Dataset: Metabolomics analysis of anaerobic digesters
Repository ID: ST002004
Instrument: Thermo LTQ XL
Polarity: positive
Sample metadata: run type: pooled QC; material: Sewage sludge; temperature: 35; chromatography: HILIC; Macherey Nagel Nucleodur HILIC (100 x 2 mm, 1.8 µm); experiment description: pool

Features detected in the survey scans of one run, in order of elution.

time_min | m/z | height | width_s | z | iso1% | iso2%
12.04 | 308.083 | 1.2e4 | 11 | - | - | -
12.05 | 64.023 | 1.4e4 | 28 | - | - | -
12.07 | 366.054 | 3.2e4 | 50 | - | - | -
12.08 | 452.635 | 1.4e4 | 18 | - | - | -
12.08 | 78.955 | 1.3e4 | 18 | - | - | -
12.08 | 65.012 | 1.2e4 | 13 | - | - | -
12.08 | 302.944 | 1.1e4 | 11 | - | - | -
12.10 | 331.081 | 2.6e4 | 12 | - | - | -
12.10 | 508.991 | 1.4e4 | 9 | - | - | -
12.10 | 83.060 | 9.5e3 | 10 | - | - | -
12.11 | 268.097 | 3.7e4 | 22 | - | - | -
12.13 | 286.127 | 1.4e4 | 5 | - | - | -
12.13 | 77.071 | 1.1e4 | 10 | - | - | -
12.14 | 106.996 | 1.6e4 | 8 | - | - | -
12.14 | 471.353 | 1.6e4 | 12 | - | - | -
12.14 | 166.113 | 7.6e3 | 7 | - | - | -
12.16 | 553.210 | 7.6e3 | 9 | - | - | -
12.17 | 80.947 | 6.2e4 | 19 | - | - | -
12.17 | 112.895 | 1.6e4 | 14 | - | - | -
12.19 | 326.067 | 6.7e4 | 15 | - | - | -
12.19 | 156.042 | 1.4e4 | 8 | - | - | -
12.20 | 199.180 | 1.2e4 | 5 | - | - | -
12.22 | 308.101 | 4.4e4 | 5 | - | - | -
12.22 | 442.961 | 9.3e3 | 8 | - | - | -
12.23 | 166.106 | 4.0e4 | 19 | - | - | -
12.23 | 186.999 | 1.3e4 | 6 | - | - | -
12.23 | 420.280 | 1.2e4 | 5 | - | - | -
12.23 | 593.703 | 9.4e3 | 7 | - | - | -
12.25 | 136.940 | 3.4e5 | 40 | - | - | -
12.25 | 331.081 | 2.4e4 | 6 | - | - | -
12.25 | 265.111 | 2.1e4 | 11 | - | - | -
12.25 | 402.047 | 9.0e3 | 6 | - | - | -
12.25 | 305.157 | 8.5e3 | 9 | - | - | -
12.26 | 414.321 | 1.0e4 | 4 | - | - | -
12.26 | 324.061 | 1.0e4 | 12 | - | - | -
12.27 | 165.013 | 3.2e5 | 15 | 1 | 5 | -
12.27 | 112.896 | 1.7e4 | 4 | - | - | -
12.27 | 60.063 | 1.5e4 | 17 | - | - | -
12.29 | 136.940 | 2.9e5 | 9 | - | - | -
12.29 | 325.073 | 8.4e4 | 16 | - | - | -
12.29 | 286.106 | 3.7e4 | 27 | - | - | -
12.29 | 286.121 | 3.6e4 | 28 | - | - | -
12.29 | 308.104 | 2.6e4 | 9 | - | - | -
12.29 | 242.961 | 1.2e4 | 11 | - | - | -
12.30 | 288.118 | 2.2e4 | 4 | - | - | -
12.30 | 458.347 | 1.2e4 | 7 | - | - | -
12.30 | 217.104 | 1.2e4 | 14 | - | - | -
12.30 | 76.503 | 1.0e4 | 40 | - | - | -
12.32 | 326.067 | 6.2e4 | 9 | - | - | -
12.32 | 268.097 | 3.6e4 | 9 | - | - | -
12.33 | 82.945 | 2.0e4 | 18 | - | - | -
12.33 | 104.997 | 1.3e4 | 13 | - | - | -
12.35 | 286.129 | 1.8e4 | 7 | - | - | -
12.35 | 158.912 | 1.1e4 | 9 | - | - | -
12.36 | 458.635 | 3.3e4 | 27 | - | - | -
12.36 | 451.647 | 2.6e4 | 12 | - | - | -
12.36 | 386.073 | 2.2e4 | 74 | - | - | -
12.36 | 368.051 | 1.8e4 | 8 | - | - | -
12.36 | 601.690 | 1.6e4 | 14 | - | - | -
12.36 | 308.252 | 8.4e3 | 10 | - | - | -
12.38 | 165.109 | 5.7e4 | 21 | - | - | -
12.38 | 96.921 | 4.7e4 | 72 | - | - | -
12.38 | 104.990 | 4.0e4 | 9 | - | - | -
12.38 | 310.099 | 2.5e4 | 8 | - | - | -
12.38 | 382.028 | 2.3e4 | 31 | - | - | -
12.38 | 78.955 | 1.3e4 | 11 | - | - | -
12.39 | 594.205 | 3.1e4 | 10 | - | - | -
12.39 | 697.523 | 2.2e4 | 11 | - | - | -
12.39 | 268.099 | 2.0e4 | 4 | - | - | -
12.39 | 414.321 | 1.1e4 | 7 | - | - | -
12.39 | 384.081 | 9.9e3 | 18 | - | - | -
12.41 | 402.047 | 1.2e4 | 6 | - | - | -
12.41 | 611.172 | 1.2e4 | 30 | - | - | -
12.42 | 459.635 | 1.8e4 | 6 | - | - | -
12.42 | 146.094 | 1.3e4 | 39 | - | - | -
12.42 | 121.974 | 1.1e4 | 10 | - | - | -
12.44 | 268.103 | 3.3e4 | 19 | - | - | -
12.44 | 105.023 | 1.1e4 | 19 | - | - | -
12.45 | 451.149 | 3.7e4 | 18 | - | - | -
12.47 | 593.201 | 1.6e5 | 41 | - | - | -
12.47 | 286.121 | 3.9e4 | 18 | - | - | -
12.47 | 308.087 | 2.9e4 | 10 | - | - | -
12.47 | 286.099 | 1.8e4 | 10 | - | - | -
12.48 | 344.166 | 2.4e5 | 46 | 1 | 12 | 8
12.48 | 326.066 | 7.3e4 | 24 | - | - | -
12.48 | 80.948 | 4.1e4 | 19 | - | - | -
12.48 | 286.106 | 3.9e4 | 19 | - | - | -
12.48 | 286.124 | 2.3e4 | 8 | - | - | -
12.48 | 324.076 | 1.7e4 | 11 | - | - | -
12.48 | 286.129 | 1.6e4 | 12 | - | - | -
12.48 | 324.060 | 1.3e4 | 4 | - | - | -
12.50 | 450.648 | 8.0e4 | 29 | - | - | -
12.50 | 101.070 | 2.7e4 | 13 | - | - | -
12.50 | 464.306 | 1.1e4 | 13 | - | - | -
12.50 | 362.025 | 1.0e4 | 9 | - | - | -
12.50 | 83.060 | 8.8e3 | 11 | - | - | -
12.51 | 289.113 | 1.6e4 | 44 | - | - | -
12.52 | 220.941 | 1.1e4 | 20 | - | - | -
12.52 | 458.348 | 8.1e3 | 12 | - | - | -
12.54 | 165.109 | 7.8e4 | 13 | - | - | -
12.54 | 212.086 | 3.2e4 | 80 | - | - | -
12.55 | 451.151 | 2.9e4 | 8 | - | - | -
12.55 | 219.097 | 1.5e4 | 9 | - | - | -
12.57 | 288.117 | 2.4e4 | 34 | - | - | -
12.57 | 420.279 | 1.8e4 | 7 | - | - | -
12.57 | 286.254 | 1.2e4 | 65 | - | - | -
12.58 | 288.110 | 1.6e5 | 108 | - | - | -
12.60 | 325.073 | 8.6e4 | 17 | - | - | -
12.60 | 473.338 | 1.9e4 | 12 | 2 | 77 | -
12.60 | 459.634 | 1.5e4 | 17 | - | - | -
12.60 | 112.896 | 1.5e4 | 6 | - | - | -
12.61 | 164.106 | 2.6e4 | 16 | - | - | -
12.61 | 308.085 | 1.8e4 | 8 | - | - | -
12.61 | 61.047 | 1.5e4 | 12 | - | - | -
12.61 | 120.968 | 1.4e4 | 14 | - | - | -
12.61 | 117.113 | 1.0e4 | 8 | - | - | -
12.63 | 268.103 | 2.4e4 | 19 | - | - | -
12.64 | 402.047 | 1.4e4 | 22 | - | - | -
12.64 | 294.929 | 9.7e3 | 6 | - | - | -
12.64 | 131.162 | 9.0e3 | 19 | - | - | -
12.64 | 153.063 | 8.1e3 | 8 | - | - | -
12.66 | 74.096 | 8.7e4 | 21 | - | - | -
12.66 | 325.073 | 8.1e4 | 34 | 1 | 14 | -
12.66 | 165.109 | 5.3e4 | 4 | - | - | -
12.66 | 364.091 | 3.5e4 | 78 | - | - | -
12.66 | 286.099 | 1.6e4 | 20 | - | - | -
12.67 | 459.137 | 2.0e4 | 8 | - | - | -
12.69 | 258.109 | 1.4e4 | 5 | - | - | -
12.70 | 326.067 | 6.2e4 | 37 | - | - | -
12.70 | 463.302 | 3.2e4 | 56 | - | - | -
12.70 | 368.051 | 1.0e4 | 20 | - | - | -
12.72 | 286.106 | 3.3e4 | 19 | - | - | -
12.72 | 449.216 | 3.3e4 | 43 | - | - | -
12.72 | 80.947 | 3.1e4 | 15 | - | - | -
12.72 | 338.967 | 1.4e4 | 11 | - | - | -
12.72 | 366.976 | 8.3e3 | 7 | - | - | -
12.73 | 523.302 | 1.6e4 | 27 | - | - | -
12.73 | 286.127 | 1.2e4 | 14 | - | - | -
12.75 | 207.159 | 8.5e3 | 5 | - | - | -
12.76 | 180.987 | 3.6e4 | 4 | - | - | -
12.76 | 406.203 | 1.1e4 | 14 | - | - | -
12.78 | 458.636 | 2.5e4 | 10 | - | - | -
12.78 | 288.202 | 1.8e4 | 22 | - | - | -
12.78 | 391.284 | 1.2e4 | 44 | - | - | -
12.79 | 286.120 | 4.6e4 | 24 | - | - | -
12.79 | 286.123 | 3.7e4 | 5 | - | - | -
12.79 | 308.101 | 3.2e4 | 8 | - | - | -
12.79 | 164.103 | 1.5e4 | 14 | - | - | -
12.79 | 105.995 | 1.5e4 | 24 | - | - | -
12.79 | 324.061 | 1.4e4 | 21 | - | - | -
12.81 | 286.107 | 4.4e4 | 8 | - | - | -
12.81 | 286.101 | 1.3e4 | 6 | - | - | -
12.81 | 502.373 | 1.1e4 | 12 | - | - | -
12.81 | 82.945 | 9.1e3 | 9 | - | - | -
12.82 | 170.128 | 3.2e4 | 56 | - | - | -
12.82 | 507.327 | 2.7e4 | 4 | - | - | -
12.82 | 179.035 | 1.0e4 | 21 | - | - | -
12.84 | 286.129 | 1.1e4 | 6 | - | - | -
12.84 | 150.094 | 1.0e4 | 20 | - | - | -
12.85 | 165.109 | 9.9e4 | 12 | - | - | -
12.85 | 240.015 | 9.3e3 | 13 | - | - | -
12.85 | 464.304 | 8.3e3 | 8 | - | - | -
12.88 | 288.117 | 2.3e4 | 21 | - | - | -
12.88 | 158.912 | 7.6e3 | 6 | - | - | -
12.91 | 286.108 | 3.1e4 | 4 | - | - | -
12.91 | 82.026 | 2.2e4 | 6 | - | - | -
12.91 | 114.091 | 1.7e4 | 63 | - | - | -
12.91 | 286.098 | 1.4e4 | 29 | - | - | -
12.91 | 214.083 | 1.4e4 | 50 | - | - | -
12.91 | 341.023 | 1.3e4 | 12 | - | - | -
12.91 | 206.046 | 9.8e3 | 19 | - | - | -
12.92 | 200.023 | 3.8e5 | 20 | - | - | -
12.92 | 268.096 | 3.2e4 | 10 | - | - | -
12.92 | 151.096 | 1.4e4 | 22 | - | - | -
12.92 | 267.172 | 8.5e3 | 10 | - | - | -
12.94 | 81.987 | 5.2e4 | 13 | - | - | -
12.94 | 55.805 | 7.6e3 | 17 | - | - | -
12.95 | 164.105 | 2.4e4 | 20 | - | - | -
12.95 | 80.993 | 1.5e4 | 51 | - | - | -
12.95 | 166.113 | 1.2e4 | 20 | - | - | -
12.95 | 261.130 | 1.2e4 | 9 | - | - | -
12.95 | 131.162 | 1.1e4 | 6 | - | - | -
12.97 | 118.086 | 2.9e4 | 45 | - | - | -
12.97 | 122.964 | 1.7e4 | 5 | - | - | -
12.97 | 308.087 | 1.3e4 | 8 | - | - | -
12.97 | 286.127 | 1.1e4 | 6 | - | - | -
12.97 | 114.892 | 1.0e4 | 18 | - | - | -
12.97 | 165.107 | 9.1e3 | 8 | - | - | -
12.97 | 391.225 | 8.7e3 | 8 | - | - | -
12.98 | 269.100 | 9.2e3 | 13 | - | - | -
13.00 | 165.109 | 1.5e5 | 12 | - | - | -
13.00 | 326.067 | 4.8e4 | 13 | - | - | -
13.01 | 391.283 | 1.2e4 | 13 | - | - | -
13.01 | 117.113 | 9.8e3 | 17 | - | - | -
13.01 | 502.372 | 8.0e3 | 16 | - | - | -
13.04 | 112.895 | 1.8e4 | 8 | - | - | -
13.06 | 217.104 | 1.2e4 | 27 | - | - | -
13.07 | 179.035 | 7.4e3 | 13 | - | - | -
13.09 | 286.108 | 3.3e4 | 6 | - | - | -
13.09 | 158.922 | 9.4e3 | 9 | - | - | -
13.12 | 204.141 | 2.3e4 | 56 | - | - | -
13.12 | 146.093 | 1.8e4 | 15 | - | - | -
13.12 | 222.152 | 1.7e4 | 47 | - | - | -
13.12 | 164.118 | 1.7e4 | 6 | - | - | -
13.12 | 286.127 | 1.1e4 | 9 | - | - | -
13.12 | 567.328 | 9.4e3 | 5 | - | - | -
13.12 | 459.634 | 8.8e3 | 7 | - | - | -
13.13 | 150.094 | 1.5e4 | 4 | - | - | -
13.13 | 243.287 | 1.2e4 | 13 | - | - | -
13.13 | 168.122 | 9.9e3 | 9 | - | - | -
13.13 | 346.163 | 8.7e3 | 4 | - | - | -
13.15 | 286.123 | 2.3e4 | 13 | - | - | -
13.16 | 123.091 | 2.7e5 | 13 | - | - | -
13.16 | 64.017 | 1.5e4 | 14 | - | - | -
13.16 | 324.077 | 1.1e4 | 12 | - | - | -
13.16 | 300.946 | 1.0e4 | 11 | - | - | -
13.18 | 325.072 | 6.0e4 | 8 | - | - | -
13.18 | 164.107 | 4.4e4 | 6 | - | - | -
13.19 | 419.276 | 4.5e4 | 65 | - | - | -
13.19 | 59.059 | 2.4e4 | 9 | - | - | -
13.19 | 268.098 | 2.4e4 | 8 | - | - | -
13.19 | 164.140 | 1.3e4 | 20 | - | - | -
13.19 | 402.047 | 1.1e4 | 20 | - | - | -
13.19 | 158.985 | 9.6e3 | 6 | - | - | -
13.19 | 164.079 | 9.5e3 | 48 | - | - | -
13.19 | 372.346 | 7.6e3 | 11 | - | - | -
13.21 | 88.075 | 1.0e5 | 85 | - | - | -
13.21 | 176.139 | 2.6e4 | 51 | - | - | -
13.21 | 288.117 | 2.0e4 | 4 | - | - | -
13.21 | 167.110 | 9.5e3 | 12 | - | - | -
13.21 | 305.157 | 7.7e3 | 17 | - | - | -
13.22 | 112.895 | 2.3e4 | 34 | - | - | -
13.22 | 80.947 | 1.5e4 | 12 | - | - | -
13.22 | 98.975 | 1.0e4 | 5 | - | - | -
13.24 | 285.973 | 8.8e3 | 16 | - | - | -
13.24 | 164.100 | 8.6e3 | 6 | - | - | -
13.25 | 375.250 | 1.0e4 | 16 | - | - | -
13.27 | 81.987 | 5.1e4 | 45 | - | - | -
13.27 | 288.117 | 1.6e4 | 44 | - | - | -
13.27 | 199.180 | 8.2e3 | 35 | - | - | -
13.28 | 326.067 | 3.8e4 | 18 | - | - | -
13.28 | 82.026 | 2.4e4 | 25 | - | - | -
13.28 | 370.295 | 1.2e4 | 22 | - | - | -
13.28 | 345.170 | 1.2e4 | 18 | - | - | -
13.29 | 458.346 | 1.4e4 | 21 | - | - | -
13.29 | 150.094 | 1.4e4 | 58 | - | - | -
13.31 | 181.028 | 7.2e4 | 36 | - | - | -
13.31 | 261.130 | 9.5e3 | 23 | - | - | -
13.31 | 105.995 | 8.7e3 | 12 | - | - | -
13.32 | 96.921 | 3.4e4 | 33 | - | - | -
13.32 | 386.072 | 1.2e4 | 18 | - | - | -
13.32 | 83.060 | 8.7e3 | 12 | - | - | -
13.32 | 146.095 | 8.0e3 | 5 | - | - | -
13.34 | 269.099 | 1.2e4 | 10 | - | - | -
13.34 | 305.157 | 7.8e3 | 4 | - | - | -
13.35 | 192.141 | 1.0e5 | 128 | - | - | -
13.35 | 178.125 | 5.6e4 | 96 | - | - | -
13.35 | 104.107 | 2.5e4 | 12 | - | - | -
13.35 | 114.893 | 8.1e3 | 19 | - | - | -
13.37 | 123.091 | 2.7e5 | 6 | - | - | -
13.37 | 420.280 | 1.3e4 | 31 | - | - | -
13.38 | 268.097 | 2.6e4 | 39 | - | - | -
13.40 | 464.305 | 1.0e4 | 42 | - | - | -
13.41 | 164.106 | 4.2e4 | 8 | - | - | -
13.41 | 101.071 | 3.6e4 | 33 | - | - | -
13.41 | 286.107 | 2.1e4 | 16 | - | - | -
13.41 | 508.331 | 8.3e3 | 9 | - | - | -
13.41 | 306.264 | 8.1e3 | 7 | - | - | -
13.43 | 146.093 | 1.7e4 | 21 | - | - | -
13.44 | 140.001 | 9.8e4 | 25 | - | - | -
13.44 | 325.073 | 4.5e4 | 18 | - | - | -
13.44 | 80.948 | 1.7e4 | 9 | - | - | -
13.44 | 243.287 | 8.3e3 | 14 | - | - | -
13.46 | 204.141 | 2.2e4 | 17 | - | - | -
13.46 | 214.084 | 8.3e3 | 12 | - | - | -
13.47 | 112.896 | 2.2e4 | 9 | - | - | -
13.47 | 402.046 | 1.2e4 | 6 | - | - | -
13.47 | 64.001 | 9.1e3 | 29 | - | - | -
13.47 | 117.113 | 7.7e3 | 8 | - | - | -
13.52 | 326.068 | 3.0e4 | 11 | - | - | -
13.52 | 83.060 | 1.0e4 | 12 | - | - | -
13.52 | 165.115 | 1.0e4 | 12 | - | - | -
13.52 | 193.144 | 9.4e3 | 9 | - | - | -
13.52 | 193.143 | 9.2e3 | 12 | - | - | -
13.52 | 206.059 | 8.2e3 | 7 | - | - | -
13.53 | 289.113 | 9.6e3 | 11 | - | - | -
13.56 | 164.094 | 8.7e3 | 9 | - | - | -
13.58 | 222.005 | 1.2e5 | 44 | - | - | -
13.58 | 185.021 | 8.7e3 | 6 | - | - | -
13.58 | 162.989 | 7.8e3 | 4 | - | - | -
13.59 | 131.117 | 1.2e5 | 12 | - | - | -
13.59 | 98.975 | 6.5e4 | 5 | - | - | -
13.59 | 200.013 | 1.2e4 | 19 | - | - | -
13.61 | 158.012 | 2.4e5 | 8 | - | - | -
13.61 | 240.999 | 1.4e5 | 44 | - | - | -
13.61 | 183.047 | 2.7e4 | 12 | - | - | -
13.61 | 496.955 | 1.6e4 | 4 | - | - | -
13.61 | 200.016 | 1.3e4 | 15 | - | - | -
13.62 | 165.109 | 2.6e5 | 23 | 1 | 5 | 4
13.62 | 200.042 | 1.2e4 | 33 | - | - | -
13.62 | 262.042 | 1.1e4 | 7 | - | - | -
13.62 | 398.988 | 1.1e4 | 21 | - | - | -
13.62 | 131.162 | 1.1e4 | 14 | - | - | -
13.62 | 140.004 | 1.0e4 | 6 | - | - | -
13.62 | 512.929 | 8.6e3 | 10 | - | - | -
13.64 | 200.018 | 4.5e4 | 6 | 1 | 23 | -
13.64 | 286.122 | 1.5e4 | 5 | - | - | -
13.64 | 90.526 | 1.3e4 | 5 | - | - | -
13.64 | 146.099 | 1.1e4 | 29 | - | - | -
13.64 | 391.283 | 1.1e4 | 18 | - | - | -
13.65 | 114.091 | 1.4e4 | 31 | - | - | -
13.65 | 257.968 | 1.3e4 | 17 | - | - | -
13.65 | 269.100 | 1.2e4 | 10 | - | - | -
13.67 | 278.955 | 8.3e4 | 45 | - | - | -
13.67 | 164.116 | 2.7e4 | 14 | - | - | -
13.67 | 199.001 | 2.3e4 | 45 | - | - | -
13.67 | 376.932 | 9.9e3 | 14 | - | - | -
13.67 | 207.159 | 9.7e3 | 8 | - | - | -
13.68 | 158.012 | 2.3e5 | 15 | - | - | -
13.68 | 338.967 | 1.1e5 | 44 | - | - | -
13.68 | 200.019 | 3.4e4 | 18 | - | - | -
13.68 | 146.094 | 3.0e4 | 4 | - | - | -
13.68 | 326.067 | 2.3e4 | 8 | - | - | -
13.68 | 256.950 | 1.9e4 | 8 | - | - | -
13.68 | 164.101 | 1.7e4 | 21 | - | - | -
13.68 | 158.983 | 1.4e4 | 20 | - | - | -
13.68 | 282.013 | 1.4e4 | 13 | - | - | -
13.68 | 223.010 | 1.2e4 | 12 | - | - | -
13.68 | 181.981 | 1.2e4 | 15 | - | - | -
13.68 | 158.988 | 1.1e4 | 21 | - | - | -
13.68 | 200.011 | 1.0e4 | 8 | - | - | -
13.68 | 320.978 | 9.9e3 | 10 | - | - | -
13.68 | 168.122 | 9.7e3 | 20 | - | - | -
13.68 | 82.970 | 9.3e3 | 8 | - | - | -
13.68 | 206.059 | 8.3e3 | 10 | - | - | -
13.70 | 166.106 | 1.5e5 | 29 | - | - | -
13.70 | 420.971 | 1.8e4 | 28 | - | - | -
13.70 | 436.944 | 1.7e4 | 25 | - | - | -
13.70 | 177.007 | 1.1e4 | 14 | - | - | -
13.71 | 105.042 | 4.5e4 | 7 | - | - | -
13.71 | 309.099 | 2.6e4 | 8 | - | - | -
13.71 | 370.295 | 1.5e4 | 12 | - | - | -
13.71 | 139.987 | 1.0e4 | 25 | - | - | -
13.73 | 268.098 | 2.5e4 | 8 | - | - | -
13.73 | 166.112 | 1.6e4 | 23 | - | - | -
13.73 | 122.964 | 1.3e4 | 33 | - | - | -
13.73 | 118.086 | 1.2e4 | 7 | - | - | -
13.74 | 104.992 | 2.1e5 | 17 | - | - | -
13.74 | 98.975 | 4.2e4 | 10 | - | - | -
13.74 | 339.971 | 1.2e4 | 19 | - | - | -
13.74 | 139.991 | 1.1e4 | 27 | - | - | -
13.74 | 90.525 | 9.9e3 | 4 | - | - | -
13.74 | 98.965 | 7.8e3 | 20 | - | - | -
13.75 | 325.072 | 3.3e4 | 13 | - | - | -
13.77 | 260.196 | 2.6e4 | 21 | - | - | -
13.77 | 197.955 | 1.2e4 | 41 | - | - | -
13.77 | 502.372 | 1.0e4 | 20 | - | - | -
13.78 | 164.119 | 1.4e4 | 25 | - | - | -
13.78 | 164.121 | 1.3e4 | 6 | - | - | -
13.78 | 60.057 | 1.3e4 | 9 | - | - | -
13.78 | 375.250 | 1.2e4 | 9 | - | - | -
13.78 | 288.117 | 1.2e4 | 50 | - | - | -
13.78 | 223.009 | 8.9e3 | 13 | - | - | -
13.80 | 118.086 | 3.4e4 | 20 | - | - | -
13.80 | 146.093 | 2.6e4 | 6 | - | - | -
13.80 | 326.067 | 2.5e4 | 16 | - | - | -
13.80 | 112.895 | 1.8e4 | 20 | - | - | -
13.80 | 164.095 | 1.0e4 | 6 | - | - | -
13.80 | 194.512 | 7.7e3 | 29 | - | - | -
13.81 | 123.091 | 3.2e5 | 24 | - | - | -
13.81 | 104.107 | 3.0e4 | 26 | - | - | -
13.81 | 242.087 | 1.7e4 | 28 | - | - | -
13.81 | 164.140 | 1.7e4 | 22 | - | - | -
13.83 | 105.042 | 2.1e4 | 5 | - | - | -
13.83 | 200.014 | 1.4e4 | 15 | - | - | -
13.83 | 274.187 | 1.1e4 | 4 | - | - | -
13.83 | 572.942 | 8.0e3 | 9 | - | - | -
13.84 | 384.082 | 3.9e4 | 42 | - | - | -
13.84 | 309.098 | 2.6e4 | 28 | - | - | -
13.84 | 180.987 | 1.4e4 | 19 | - | - | -
13.84 | 139.990 | 1.1e4 | 28 | - | - | -
13.84 | 117.113 | 9.2e3 | 12 | - | - | -
13.86 | 101.071 | 4.9e4 | 20 | - | - | -
13.87 | 325.073 | 2.6e4 | 23 | - | - | -
13.87 | 124.095 | 1.0e4 | 9 | - | - | -
13.87 | 193.143 | 7.6e3 | 12 | - | - | -
13.89 | 268.097 | 1.9e4 | 15 | - | - | -
13.90 | 146.093 | 3.4e4 | 5 | - | - | -
13.90 | 217.104 | 1.3e4 | 31 | - | - | -
13.90 | 140.003 | 1.3e4 | 10 | - | - | -
13.90 | 356.472 | 9.0e3 | 17 | - | - | -
13.92 | 197.960 | 1.3e4 | 25 | - | - | -
13.92 | 163.132 | 8.5e3 | 8 | - | - | -
13.92 | 305.157 | 7.7e3 | 8 | - | - | -
13.93 | 165.109 | 2.4e5 | 22 | - | - | -
13.93 | 88.075 | 1.2e5 | 100 | - | - | -
13.93 | 164.107 | 9.9e4 | 13 | - | - | -
13.93 | 200.019 | 4.7e4 | 18 | 1 | 17 | -
13.93 | 200.027 | 4.4e4 | 5 | - | - | -
13.93 | 286.108 | 2.2e4 | 14 | - | - | -
